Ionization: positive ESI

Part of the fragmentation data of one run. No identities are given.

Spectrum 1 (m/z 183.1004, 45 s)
90.948	8
113.962	11
131.943	9
131.972	6
132.971	6
136.091	7
137.036	7
141.961	6
148.978	6
155.029	12
159.970	13
160.018	8
160.973	7
183.100	100

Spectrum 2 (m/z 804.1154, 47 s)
181.086	21
183.100	100
184.100	5
313.026	5
345.963	8
377.073	7
448.741	5
545.991	6
566.986	5
576.030	7
622.024	8
644.018	22
652.892	8
789.105	5

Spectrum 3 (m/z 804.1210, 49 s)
181.086	19
183.100	100
184.106	19
229.065	8
393.909	8
395.990	10
414.049	8
415.020	9
475.941	10
478.426	7
583.335	8
629.468	9
635.993	9
643.997	14

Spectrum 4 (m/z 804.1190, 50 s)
175.055	7
181.077	14
183.099	100
184.100	11
275.044	7
376.207	7
385.462	10
428.016	7
435.004	7
451.399	6
495.922	8
644.005	18
678.530	7
777.999	6

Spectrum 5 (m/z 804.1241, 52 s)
181.085	29
183.099	100
184.102	10
187.058	5
392.969	7
442.024	6
450.994	6
482.912	5
513.463	6
595.446	6
614.066	6
643.989	13
671.033	6
698.094	16

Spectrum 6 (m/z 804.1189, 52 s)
181.058	5
181.086	30
182.083	7
183.099	100
184.102	27
185.042	6
449.985	6
480.995	7
576.945	5
581.881	7
611.967	5
643.990	9
644.017	10
645.018	7

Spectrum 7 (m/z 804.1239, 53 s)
181.079	18
183.062	6
183.099	100
184.104	9
203.122	6
230.975	6
460.708	6
561.959	5
569.488	7
620.580	6
622.038	8
644.016	15
646.010	8
744.093	5

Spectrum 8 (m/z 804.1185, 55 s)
172.946	5
181.086	31
182.083	5
183.100	100
185.107	6
189.062	5
194.960	5
233.080	6
409.009	6
413.140	5
446.000	6
630.970	7
644.019	23
649.010	7

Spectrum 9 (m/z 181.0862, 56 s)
107.086	5
119.014	8
123.043	11
139.959	6
141.959	6
152.946	5
159.969	19
162.095	4
176.982	7
177.982	11
181.084	100

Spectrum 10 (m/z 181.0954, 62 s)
84.954	60
102.945	50
113.962	100
123.032	80
125.985	82
153.071	40
154.090	62
158.974	68
163.091	43
164.989	78
171.050	43

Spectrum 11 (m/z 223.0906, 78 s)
135.052	9
161.092	10
165.054	7
178.122	7
178.912	7
196.997	9
200.927	9
205.072	6
213.045	6
223.094	100

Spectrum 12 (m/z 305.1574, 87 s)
99.081	4
137.058	15
211.096	4
214.054	5
215.061	6
236.901	5
255.971	7
259.952	4
281.012	4
287.154	5
297.262	4
302.000	6
303.134	6
305.159	100

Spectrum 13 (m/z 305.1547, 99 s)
137.061	12
138.850	3
154.915	2
191.021	2
201.163	2
205.139	3
210.011	2
233.023	2
289.159	2
300.989	3
303.140	2
305.157	100

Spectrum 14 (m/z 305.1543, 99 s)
125.039	32
137.060	100
138.063	31
172.944	25
244.959	16
247.037	28
284.747	32
289.122	17
303.149	20

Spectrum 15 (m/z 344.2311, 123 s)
89.058	25
133.086	20
158.093	9
177.110	12
185.083	13
192.904	12
221.143	18
284.175	20
293.215	9
309.195	9
327.199	100
328.214	31
329.217	14
344.226	15

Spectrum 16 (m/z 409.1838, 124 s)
104.107	7
157.078	7
207.016	7
208.061	8
213.077	12
231.060	6
243.079	9
251.088	12
254.999	7
267.969	7
323.196	7
365.153	18
407.220	8
409.182	100

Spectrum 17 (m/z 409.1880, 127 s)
181.084	7
195.148	8
215.082	9
240.061	8
249.064	9
259.075	9
293.218	7
311.024	9
311.913	7
327.111	9
389.075	8
391.194	16
407.248	9
409.186	100

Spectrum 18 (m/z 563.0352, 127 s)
148.894	8
156.010	11
255.116	8
281.139	11
293.013	100
294.028	14
295.008	11
311.033	10
344.997	9
401.052	7
413.140	9
430.688	10
494.588	8
561.185	10

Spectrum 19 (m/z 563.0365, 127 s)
271.023	5
274.833	4
281.151	5
293.014	100
294.014	16
295.005	13
349.176	4
426.094	4
463.501	4

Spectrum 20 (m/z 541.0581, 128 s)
116.031	6
155.083	6
156.010	64
158.005	6
195.063	10
271.034	100
272.035	36
272.997	7
273.032	8
292.078	6
344.995	7
363.011	11
365.013	7
485.973	8

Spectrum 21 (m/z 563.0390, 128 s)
271.034	8
293.014	100
293.135	4
294.021	8
295.009	12
311.026	12
313.016	6
345.005	5

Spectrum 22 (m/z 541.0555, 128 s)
137.015	5
156.011	81
217.073	6
269.136	9
270.993	6
271.033	100
272.039	8
273.029	11
276.982	5
332.992	6
398.099	6
442.485	5
463.999	6
483.967	7

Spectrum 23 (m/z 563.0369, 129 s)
156.009	5
293.014	100
294.018	17
295.015	9
295.191	5
311.030	12
401.026	4

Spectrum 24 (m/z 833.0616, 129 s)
210.089	8
293.015	100
294.014	35
295.012	13
295.036	12
311.024	11
312.157	9
363.016	6
501.484	6
546.593	7
563.041	16
622.026	9
657.183	7
659.340	6

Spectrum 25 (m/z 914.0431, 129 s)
293.013	100
294.017	14
295.009	10
311.027	17
407.033	10
486.921	10
490.079	9
501.181	10
544.919	12
608.937	9
622.047	18
644.018	17
675.337	9
911.124	16

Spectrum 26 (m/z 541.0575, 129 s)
155.985	7
156.011	48
157.017	6
250.007	5
267.153	5
271.031	100
272.037	10
273.028	8
371.086	4
539.177	7

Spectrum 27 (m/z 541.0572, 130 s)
156.013	31
269.141	6
271.032	100
272.036	11
273.027	11
539.180	4

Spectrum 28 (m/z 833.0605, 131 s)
293.013	100
294.017	11
295.017	8
311.027	6
363.025	4
563.038	22
564.034	4
565.033	5

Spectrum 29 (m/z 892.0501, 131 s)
156.012	8
271.032	42
272.035	7
558.016	7
622.029	100
623.028	11
624.042	6
861.757	4

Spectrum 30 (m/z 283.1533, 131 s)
97.065	8
152.103	6
154.035	10
163.036	8
185.176	6
214.027	7
215.058	7
230.962	7
265.140	15
266.150	6
267.160	8
271.032	7
281.121	6
283.149	100

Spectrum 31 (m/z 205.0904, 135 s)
126.039	11
139.051	8
145.025	7
163.025	6
181.037	6
182.011	6
183.078	32
184.022	9
184.084	9
192.032	10
205.088	100

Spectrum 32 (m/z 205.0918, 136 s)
123.080	5
159.117	7
161.067	18
175.973	9
183.076	41
186.995	6
187.091	5
190.063	6
194.071	9
205.091	100

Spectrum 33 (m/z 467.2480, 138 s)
86.095	8
141.093	8
203.028	10
224.062	10
235.054	7
273.062	8
277.146	8
283.167	9
308.122	8
352.968	7
357.036	11
384.658	10
430.519	10
467.245	100

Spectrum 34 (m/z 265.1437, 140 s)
111.043	8
123.994	6
143.070	7
155.092	9
158.070	6
159.078	10
159.112	6
177.124	6
193.084	10
194.092	11
200.105	7
219.138	7
231.139	14
265.141	100

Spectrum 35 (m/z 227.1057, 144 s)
94.074	8
109.061	6
126.044	7
127.111	7
143.067	7
149.013	8
161.064	10
182.118	8
183.072	17
186.952	11
189.051	9
205.092	31
216.084	6
227.104	100

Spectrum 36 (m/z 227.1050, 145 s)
109.101	7
132.982	9
139.051	10
155.073	11
163.027	10
167.065	15
174.071	11
181.948	10
184.961	7
189.052	11
191.030	10
191.079	9
204.101	9
227.105	100

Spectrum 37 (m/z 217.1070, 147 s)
89.063	5
109.109	6
111.047	10
129.061	6
135.049	13
147.001	5
152.991	6
155.072	25
173.081	23
174.087	7
175.000	7
196.068	5
203.054	5
217.108	100

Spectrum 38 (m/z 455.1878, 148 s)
137.071	7
216.138	8
220.083	7
237.036	7
239.090	100
240.093	10
267.158	10
268.161	10
277.145	7
291.040	8
310.095	7
329.010	8
376.996	8
423.660	7

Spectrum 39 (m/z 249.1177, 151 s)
139.054	7
142.999	8
161.065	11
170.064	8
173.063	6
175.072	5
181.039	10
183.085	6
189.041	8
204.069	7
205.086	6
208.055	6
227.103	11
249.118	100

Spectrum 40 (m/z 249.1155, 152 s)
94.058	5
145.016	9
159.081	14
171.077	8
173.137	6
174.066	7
193.096	7
194.082	7
196.086	6
205.099	8
207.059	9
225.075	7
227.108	6
249.116	100

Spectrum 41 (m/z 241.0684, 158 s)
151.083	5
159.059	17
167.108	4
181.044	24
185.067	6
191.019	4
197.117	5
198.992	5
199.051	6
222.096	4
236.079	4
241.071	100

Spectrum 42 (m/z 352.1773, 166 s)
89.063	14
153.090	7
161.064	9
170.990	7
177.008	6
216.127	7
240.106	7
247.090	7
264.982	9
269.060	9
321.090	7
323.170	7
324.041	7
352.174	100

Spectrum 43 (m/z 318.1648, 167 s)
83.081	4
87.008	4
89.054	4
98.976	5
99.042	5
119.050	5
182.120	4
195.054	4
234.066	6
248.058	4
259.047	4
275.167	5
298.147	11
318.163	100

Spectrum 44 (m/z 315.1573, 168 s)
144.076	8
149.042	7
163.026	8
207.063	13
210.084	7
224.091	7
225.063	8
230.088	7
251.080	7
257.087	7
273.032	7
277.096	8
297.226	7
315.154	100

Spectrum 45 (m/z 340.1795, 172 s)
87.043	4
89.058	4
145.019	4
153.044	3
191.035	3
200.089	3
214.124	3
251.146	3
267.168	3
276.094	3
334.318	4
338.112	3
338.173	4
340.179	100

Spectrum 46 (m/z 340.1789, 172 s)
85.058	6
173.057	8
188.104	9
193.029	7
194.083	7
199.095	7
205.173	7
247.986	8
281.073	8
281.185	6
300.094	7
316.153	7
318.099	7
340.180	100

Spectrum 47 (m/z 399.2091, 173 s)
83.045	3
122.109	4
150.080	3
259.052	3
320.171	3
325.990	3
326.054	3
381.224	3
383.233	4
387.080	3
388.726	3
392.940	3
396.706	11
399.212	100

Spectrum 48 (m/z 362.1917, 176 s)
106.092	5
132.049	4
149.055	5
162.067	6
173.079	4
175.098	6
239.119	4
249.110	3
259.099	4
263.081	4
281.094	4
286.177	4
359.679	4
362.193	100

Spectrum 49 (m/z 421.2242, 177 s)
89.060	4
133.085	6
145.061	5
167.072	6
173.058	12
205.087	8
217.084	4
242.027	4
251.104	4
313.023	4
401.156	6
418.716	18
419.237	6
421.222	100

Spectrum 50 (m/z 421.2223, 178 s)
145.069	10
165.083	10
205.083	19
213.059	12
237.036	11
248.993	10
256.085	9
318.013	9
387.418	13
398.296	10
399.707	11
410.682	10
419.167	18
421.221	100

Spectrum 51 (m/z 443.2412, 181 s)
133.088	15
134.103	7
177.113	10
211.148	8
263.091	9
268.071	9
276.992	8
289.097	11
301.095	7
381.151	7
406.122	8
422.139	9
441.135	8
443.237	100

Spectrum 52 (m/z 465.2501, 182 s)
89.059	10
137.069	9
181.097	11
233.114	10
273.111	9
397.096	14
421.147	8
450.454	10
454.262	23
457.329	9
462.252	25
462.743	41
463.239	25
465.248	100

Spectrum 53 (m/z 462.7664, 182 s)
162.056	69
167.066	63
181.997	67
207.057	53
215.064	61
239.016	59
258.080	55
297.006	57
308.162	65
319.000	63
347.069	100
362.138	57
443.039	57
446.256	67

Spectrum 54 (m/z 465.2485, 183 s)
133.085	3
164.115	3
199.069	3
217.069	3
269.143	3
284.043	3
291.160	3
295.114	3
393.221	3
454.257	10
462.241	16
462.742	13
463.243	6
465.249	100

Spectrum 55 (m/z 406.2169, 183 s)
89.063	4
99.044	4
153.008	4
163.010	5
166.094	14
188.101	5
189.005	6
202.130	5
210.902	4
373.231	4
374.096	4
387.136	5
392.221	4
406.218	100

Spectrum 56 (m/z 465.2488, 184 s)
89.058	7
188.103	7
217.002	5
302.228	5
373.044	7
409.196	5
424.163	5
440.736	8
442.134	6
454.776	7
462.214	6
462.246	13
463.268	6
465.250	100

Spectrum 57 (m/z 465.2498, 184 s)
89.063	18
126.076	9
133.088	31
177.110	9
257.073	13
263.102	8
325.117	9
339.120	8
425.084	9
462.237	24
462.746	15
463.186	15
463.225	10
465.244	100

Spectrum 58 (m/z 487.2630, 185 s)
205.101	3
224.126	3
258.078	3
277.094	4
295.118	4
347.675	3
351.086	4
471.334	3
476.281	10
476.779	5
484.252	22
484.750	6
484.880	4
487.262	100

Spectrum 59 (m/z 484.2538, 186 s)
116.064	53
159.082	58
177.116	48
239.065	57
247.136	60
284.063	63
334.161	58
340.999	48
354.107	52
390.202	50
438.231	42
440.064	47
445.284	43
476.264	100

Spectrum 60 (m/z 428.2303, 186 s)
89.058	6
208.110	7
211.091	7
212.174	8
225.138	7
229.038	7
255.131	7
381.041	7
394.466	7
418.744	9
419.136	7
425.217	7
425.745	9
428.232	100
